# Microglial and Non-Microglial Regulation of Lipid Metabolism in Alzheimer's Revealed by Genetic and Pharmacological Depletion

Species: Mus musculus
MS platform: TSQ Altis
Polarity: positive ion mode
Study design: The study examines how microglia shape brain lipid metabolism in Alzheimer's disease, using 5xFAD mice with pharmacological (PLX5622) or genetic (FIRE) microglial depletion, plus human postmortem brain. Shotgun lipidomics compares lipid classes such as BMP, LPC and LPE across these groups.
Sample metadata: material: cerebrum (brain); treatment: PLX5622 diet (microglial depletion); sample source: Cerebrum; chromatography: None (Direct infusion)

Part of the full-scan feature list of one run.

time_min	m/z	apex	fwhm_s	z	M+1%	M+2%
0.05	588.4	1.1e5	4	-	-	-
0.11	575.0	5.0e4	6	-	-	-
0.11	516.0	4.0e4	2	-	-	-
0.12	592.4	1.1e5	4	-	-	-
0.13	458.3	1.3e5	6	-	-	-
0.13	568.4	5.6e4	4	-	-	-
0.16	447.3	1.7e5	5	-	-	-
0.16	556.6	5.2e4	3	-	-	-
0.16	584.6	3.2e4	8	-	-	-
0.19	338.1	1.2e6	5	1	36	-
0.19	343.2	3.9e5	6	-	-	-
0.19	341.2	3.0e5	4	-	-	-
0.19	465.3	1.8e5	5	-	-	-
0.19	540.5	9.7e4	2	-	-	-
0.19	452.2	9.2e4	3	-	-	-
0.19	462.4	9.1e4	4	-	-	-
0.19	446.3	7.9e4	5	-	-	-
0.20	348.2	4.6e5	3	-	-	-
0.20	344.2	1.8e5	4	-	-	-
0.20	589.4	1.7e5	3	-	-	-
0.20	571.6	2.5e4	8	-	-	-
0.21	205.1	4.7e5	4	-	-	-
0.21	203.1	3.5e5	4	-	-	-
0.21	585.7	6.5e4	9	-	-	-
0.21	586.3	3.6e4	7	-	-	-
0.23	410.5	7.8e4	6	-	-	-
0.23	583.6	5.6e4	4	-	-	-
0.23	503.7	3.1e4	6	-	-	-
0.24	377.3	2.7e5	4	1	35	-
0.24	591.1	5.0e4	7	-	-	-
0.24	510.2	4.5e4	5	-	-	-
0.24	569.1	2.5e4	6	-	-	-
0.25	399.1	9.4e4	5	-	-	-
0.27	384.9	6.3e4	6	-	-	-
0.27	512.4	4.7e4	8	-	-	-
0.27	511.5	4.3e4	6	-	-	-
0.27	564.6	3.3e4	5	-	-	-
0.27	433.9	2.9e4	11	-	-	-
0.28	566.5	4.7e4	5	-	-	-
0.28	587.5	3.5e4	15	-	-	-
0.28	569.9	2.5e4	4	-	-	-
0.29	524.1	5.1e4	2	-	-	-
0.29	558.1	2.3e4	3	-	-	-
0.29	539.8	1.8e4	6	-	-	-
0.35	547.6	4.8e4	6	-	-	-
0.36	401.2	1.0e5	3	-	-	-
0.37	411.8	3.6e4	7	-	-	-
0.39	555.8	2.4e4	8	-	-	-
0.40	429.3	1.1e5	3	-	-	-
0.40	592.7	1.1e4	5	-	-	-
0.41	472.4	3.8e4	6	-	-	-
0.41	582.1	2.9e4	5	-	-	-
0.43	537.9	2.9e4	2	-	-	-
0.43	555.1	2.2e4	10	-	-	-
0.43	456.0	1.9e4	3	-	-	-
0.44	478.2	1.0e5	4	-	-	-
0.44	446.7	3.4e4	6	-	-	-
0.45	439.3	7.6e4	5	-	-	-
